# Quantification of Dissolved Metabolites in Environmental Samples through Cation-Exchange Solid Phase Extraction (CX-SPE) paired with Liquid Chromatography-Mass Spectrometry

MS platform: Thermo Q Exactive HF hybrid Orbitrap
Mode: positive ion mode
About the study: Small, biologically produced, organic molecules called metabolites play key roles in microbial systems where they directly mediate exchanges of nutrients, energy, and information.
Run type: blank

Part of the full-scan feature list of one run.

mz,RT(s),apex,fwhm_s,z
312.041,541,2.6e4,23,-
465.912,541,2.2e4,26,-
354.051,541,2.2e4,8,-
289.176,541,2.1e4,26,-
122.060,541,2.0e4,29,-
680.480,541,2.0e4,15,-
340.349,541,1.8e4,9,-
180.102,541,1.8e4,4,-
211.169,541,1.6e4,9,-
512.504,541,1.6e4,8,-
442.275,541,1.5e4,15,-
351.991,542,8.3e4,23,-
492.324,542,3.4e4,28,-
525.867,542,2.9e4,14,-
145.076,542,2.7e4,45,-
385.197,542,2.6e4,37,-
211.865,542,2.6e4,19,-
411.947,542,2.1e4,15,-
161.096,542,2.0e4,12,-
469.906,542,1.8e4,11,-
241.003,542,1.6e4,10,-
170.100,542,1.5e4,11,-
212.901,543,4.6e4,7,-
343.296,543,4.0e4,39,-
246.243,543,3.6e4,85,-
467.909,543,2.8e4,21,-
163.075,543,2.7e4,48,-
109.102,543,2.5e4,20,-
380.174,543,2.4e4,15,-
285.183,543,2.4e4,34,-
131.126,543,2.3e4,21,-
310.311,543,2.2e4,7,-
158.118,543,1.7e4,11,-
108.081,543,1.5e4,20,-
113.035,544,3.9e4,7,-
429.198,544,2.3e4,8,-
379.172,544,2.1e4,12,-
236.129,544,1.8e4,9,-
227.183,544,1.7e4,7,-
126.077,545,3.8e4,15,-
211.933,545,2.5e4,9,-
527.864,545,2.3e4,15,-
196.080,545,2.1e4,13,-
115.050,545,1.5e4,7,-
216.095,546,4.1e4,33,-
353.207,546,3.0e4,34,-
209.154,546,2.9e4,27,-
229.199,546,2.6e4,24,-
229.072,546,2.0e4,16,-
302.138,546,1.9e4,16,-
79.042,547,2.8e4,124,-
212.324,547,2.6e4,61,-
149.060,547,1.8e4,16,-
140.034,547,1.5e4,7,-
154.094,548,3.5e4,32,-
153.102,548,1.9e4,6,-
67.030,548,1.8e4,10,-
198.149,548,1.7e4,20,-
161.092,548,1.5e4,10,-
104.107,549,2.2e4,20,-
136.076,549,2.0e4,6,-
475.297,549,1.8e4,12,-
128.071,549,1.8e4,10,-
532.721,550,2.6e4,20,-
180.102,550,2.4e4,7,-
100.087,551,1.1e5,7,-
138.103,551,9.2e4,4,-
127.087,551,8.8e4,4,-
154.098,551,8.1e4,6,-
101.108,551,7.6e4,7,-
151.098,551,5.9e4,4,-
142.098,551,5.5e4,6,-
100.051,551,3.5e4,7,-
167.093,551,3.3e4,4,-
180.113,551,3.0e4,7,-
137.107,551,2.5e4,12,-
140.986,551,1.8e4,13,-
88.022,551,1.6e4,8,-
158.081,552,2.5e4,41,-
232.044,552,2.0e4,7,-
336.148,552,2.0e4,8,-
166.053,553,2.5e4,21,-
225.003,553,2.2e4,6,-
223.259,553,2.0e4,8,-
148.112,553,2.0e4,26,-
61.042,553,1.6e4,12,-
121.065,553,4.5e4,9,-
439.211,553,4.2e4,47,-
354.051,553,2.9e4,8,-
448.194,553,2.7e4,16,-
142.123,553,2.6e4,36,-
103.055,553,2.4e4,10,-
140.057,553,2.1e4,25,-
302.306,553,2.0e4,6,-
412.390,553,1.9e4,5,-
722.510,553,1.7e4,9,-
127.062,553,1.6e4,7,-
152.046,554,1.0e5,7,-
93.070,554,7.2e4,16,-
191.054,554,3.8e4,10,-
96.922,554,3.7e4,59,-
524.216,554,3.5e4,30,-
119.090,554,3.4e4,49,-
220.133,554,2.3e4,23,-
77.039,554,2.2e4,16,-
154.087,554,2.1e4,41,-
107.071,554,2.1e4,39,-
159.031,554,1.9e4,24,-
121.975,554,1.9e4,8,-
394.012,554,1.8e4,7,-
209.129,554,1.7e4,7,-
211.294,555,5.1e4,41,-
165.055,555,4.2e4,17,-
126.078,555,4.0e4,17,-
98.985,555,3.4e4,23,-
318.939,555,3.2e4,8,-
182.033,555,2.9e4,31,-
198.862,555,2.6e4,43,-
123.081,555,2.6e4,30,-
121.029,555,2.3e4,38,-
152.071,555,2.2e4,20,-
138.055,555,2.0e4,16,-
212.258,556,4.1e4,28,-
213.160,556,2.9e4,49,-
407.050,556,2.8e4,83,-
102.055,556,2.8e4,24,-
279.159,556,2.4e4,29,-
721.019,556,2.0e4,6,-
116.071,557,6.8e4,17,-
210.113,557,3.0e4,33,-
229.199,558,2.7e4,17,-
211.867,558,2.5e4,50,-
196.866,558,2.0e4,8,-
138.066,559,6.6e4,7,-
178.109,559,6.3e4,4,-
143.082,559,5.7e4,5,-
146.093,559,5.3e4,5,-
160.108,559,4.4e4,6,-
180.113,559,3.4e4,8,-
162.103,559,3.0e4,14,-
187.144,559,3.0e4,47,-
159.113,559,2.8e4,7,-
156.113,560,1.0e5,3,-
163.098,560,1.0e5,8,-
145.097,560,1.0e5,5,-
149.082,560,9.5e4,4,-
155.129,560,9.5e4,3,-
156.077,560,9.4e4,6,-
181.109,560,9.0e4,5,-
114.067,560,8.8e4,6,-
140.118,560,8.5e4,4,-
139.087,560,8.5e4,5,-
170.093,560,8.4e4,4,-
141.102,560,7.9e4,7,-
167.093,560,7.6e4,4,-
99.067,560,7.4e4,4,-
100.051,560,7.4e4,4,-
152.082,560,7.4e4,8,-
123.067,560,7.2e4,4,-
170.129,560,6.8e4,4,-
148.087,560,6.6e4,10,-
143.118,560,6.2e4,5,-
183.124,560,6.2e4,4,-
177.113,560,6.0e4,6,-
154.134,560,5.9e4,4,-
179.093,560,5.7e4,7,-
141.114,560,5.4e4,7,-
142.134,560,5.3e4,3,-
169.145,560,5.1e4,3,-
141.066,560,4.9e4,7,-
184.108,560,4.9e4,5,-
158.093,560,4.8e4,5,-
153.077,560,4.8e4,6,-
164.093,560,4.7e4,6,-
207.124,560,4.7e4,7,-
381.110,560,4.6e4,7,-
182.129,560,4.6e4,5,-
220.119,560,4.1e4,6,-
153.102,560,3.9e4,11,-
176.092,560,3.6e4,18,-
197.104,560,3.5e4,7,-
202.109,560,3.4e4,7,-
174.087,560,3.1e4,15,-
155.082,560,2.9e4,7,-
168.077,560,2.9e4,17,-
176.071,560,2.8e4,6,-
313.143,560,2.7e4,32,-
68.050,560,2.7e4,5,-
134.071,560,2.6e4,13,-
532.722,560,2.5e4,9,-
76.076,560,2.4e4,7,-
720.981,560,1.9e4,7,-
421.049,561,2.2e4,49,-
170.165,562,2.0e4,11,-
107.050,563,6.1e4,15,-
133.063,563,3.6e4,9,-
96.081,564,2.5e4,144,-
198.010,564,2.1e4,24,-
135.044,565,7.0e4,14,-
121.029,565,2.1e4,7,-
226.108,565,1.9e4,7,-
93.034,566,2.3e4,87,-
715.543,566,2.0e4,6,-
209.154,566,1.9e4,12,-
133.063,566,3.1e4,21,-
142.123,566,2.7e4,92,-
209.013,567,2.3e4,9,-
141.984,568,3.3e4,24,-
279.159,568,2.3e4,5,-
318.939,568,1.6e4,10,-
731.999,569,2.7e4,7,-
663.022,569,2.2e4,17,-
496.135,569,2.2e4,8,-
313.144,570,2.2e4,8,-
396.009,571,5.9e4,27,-
524.216,571,1.9e4,12,-
347.000,572,7.5e4,29,-
292.000,572,4.0e4,23,-
185.993,572,2.9e4,20,-
210.113,572,2.6e4,5,-
239.149,572,2.5e4,24,-
406.057,572,2.2e4,13,-
275.277,572,2.1e4,13,-
113.046,572,1.9e4,12,-
353.207,573,2.7e4,38,-
448.193,573,2.2e4,8,-
196.007,573,1.6e4,6,-
288.005,574,3.8e4,29,-
175.098,574,2.9e4,22,-
227.175,574,1.9e4,11,-
380.174,574,1.8e4,10,-
556.535,575,4.0e4,17,-
229.121,575,3.2e4,30,-
390.054,575,2.7e4,9,-
196.866,575,2.5e4,10,-
550.563,575,2.0e4,11,-
553.559,576,4.6e4,20,-
508.007,576,3.4e4,21,-
394.012,576,3.2e4,23,-
712.569,577,3.6e4,15,-
472.556,577,3.3e4,15,-
714.545,577,3.0e4,15,-
128.118,578,1.1e5,4,-
145.097,578,9.8e4,6,-
116.082,578,9.1e4,4,-
152.118,578,8.6e4,5,-
156.113,578,8.1e4,4,-
155.129,578,8.1e4,7,-
88.064,578,7.2e4,27,-
157.109,578,6.7e4,7,-
89.035,578,6.6e4,6,-
155.093,578,6.6e4,7,-
230.047,578,6.6e4,24,-
181.109,578,6.3e4,7,-
130.061,578,6.3e4,7,-
143.118,578,5.8e4,8,-
141.102,578,5.3e4,7,-
290.003,578,4.8e4,30,-
170.129,578,4.4e4,7,-
182.129,578,4.4e4,8,-
141.077,578,4.1e4,8,-
160.108,578,4.0e4,10,-
712.032,578,3.9e4,35,-
88.088,578,3.7e4,6,-
115.051,578,3.3e4,13,-
127.050,578,3.0e4,10,-
84.045,578,3.0e4,13,-
98.061,578,2.8e4,68,-
164.093,578,2.7e4,11,-
119.090,578,2.7e4,8,-
134.071,578,2.7e4,32,-
346.039,578,2.6e4,7,-
137.107,578,2.5e4,51,-
153.102,578,2.4e4,10,-
348.997,578,2.4e4,13,-
90.055,578,1.9e4,7,-
105.045,579,9.8e4,40,-
232.044,579,7.6e4,25,-
874.073,579,6.2e4,12,-
449.012,579,4.6e4,21,-
521.217,579,3.9e4,15,-
105.091,579,3.4e4,32,-
731.999,579,3.4e4,11,-
548.066,579,3.4e4,16,-
156.984,579,3.1e4,39,-
469.705,579,2.9e4,55,-
124.040,579,2.4e4,22,-
143.064,579,2.3e4,10,-
609.058,580,9.4e4,15,-
419.552,580,9.0e4,16,-
417.555,580,7.4e4,11,-
136.022,580,6.5e4,34,-
724.014,580,6.1e4,30,-
398.006,580,5.9e4,19,-
554.537,580,5.9e4,13,-
449.048,580,5.4e4,10,-
311.549,580,5.2e4,17,-
178.986,580,5.2e4,150,-
394.047,580,4.9e4,18,-
364.552,580,4.8e4,7,-
313.546,580,4.3e4,11,-
716.542,580,4.2e4,13,-
139.098,580,3.8e4,4,-
453.006,580,3.7e4,18,-
227.156,580,3.5e4,70,-
400.003,580,3.4e4,21,-
343.042,580,2.6e4,19,-
654.073,580,2.5e4,8,-
312.987,580,2.4e4,19,-
194.010,580,2.3e4,10,-
470.559,580,2.2e4,9,-
198.149,580,1.9e4,11,-
112.062,580,1.0e5,19,-
313.983,580,9.8e4,23,1
397.045,580,9.7e4,21,-
420.551,580,8.9e4,7,-
183.996,580,7.7e4,22,-
71.038,580,7.3e4,13,-
505.048,580,7.0e4,15,-
873.075,580,6.7e4,9,-
504.013,580,6.5e4,20,-
392.051,580,6.4e4,10,-
872.076,580,5.6e4,11,-
713.568,580,5.2e4,5,1
555.535,580,5.0e4,8,-
310.550,580,5.0e4,17,-
366.549,580,4.9e4,9,-
421.549,580,4.5e4,13,-
234.041,580,4.5e4,18,-
558.052,580,4.2e4,15,-
552.560,580,4.1e4,10,-
498.057,580,3.8e4,5,-
551.562,580,3.8e4,13,-
553.538,580,3.5e4,21,-
711.569,580,3.4e4,10,-
367.548,580,3.3e4,10,-
505.222,580,2.9e4,75,-
666.055,580,2.7e4,13,-
196.068,580,2.7e4,21,-
399.347,580,2.2e4,19,-
500.019,580,2.2e4,8,-
137.071,580,1.9e4,13,-
418.554,581,1.1e5,13,-
656.070,581,1.0e5,14,-
337.051,581,8.4e4,14,-
452.045,581,7.8e4,15,-
549.065,581,6.4e4,11,-
96.056,581,6.2e4,25,-
875.072,581,5.6e4,10,1
502.016,581,5.0e4,12,-
416.556,581,4.7e4,9,-
871.078,581,4.1e4,13,-
733.996,581,4.0e4,18,-
717.542,581,3.8e4,11,-
183.035,581,3.4e4,11,-
288.290,581,2.9e4,113,-
233.112,581,2.7e4,39,-
384.221,581,2.5e4,16,-
90.061,581,2.5e4,26,-
532.721,581,2.5e4,7,-
725.049,581,2.4e4,8,-
286.045,581,2.2e4,9,-
726.011,581,2.1e4,11,-
106.066,581,1.9e4,14,-
401.248,581,1.8e4,6,-
252.137,581,1.7e4,11,-
342.525,581,1.6e4,6,-
289.041,582,9.6e4,18,-
341.045,582,8.5e4,16,-
603.066,582,7.8e4,11,1
312.547,582,6.7e4,10,-
611.055,582,3.2e4,19,-
97.051,582,2.5e4,21,-
335.128,582,2.3e4,22,-
380.174,582,1.6e4,9,-
664.058,583,7.7e4,14,-
181.999,583,7.3e4,29,-
365.551,583,5.7e4,13,-
506.010,583,5.7e4,21,-
106.053,583,5.2e4,18,-
451.009,583,4.4e4,21,-
554.558,583,4.2e4,12,-
194.070,583,3.7e4,22,-
735.993,583,3.3e4,33,-
98.985,583,2.5e4,62,-
665.020,583,2.4e4,7,-
217.107,583,2.2e4,88,-
98.097,583,2.1e4,151,-
109.102,583,1.9e4,28,-
122.060,583,1.9e4,93,-
140.986,583,1.9e4,24,-
108.081,583,1.8e4,55,-
89.060,583,1.7e4,7,-
134.097,583,1.7e4,16,-
539.227,584,9.9e4,11,-
391.961,584,3.6e4,18,-
429.198,584,2.8e4,15,-
256.821,584,2.8e4,28,-
209.154,584,2.2e4,67,-
114.055,584,2.2e4,13,-
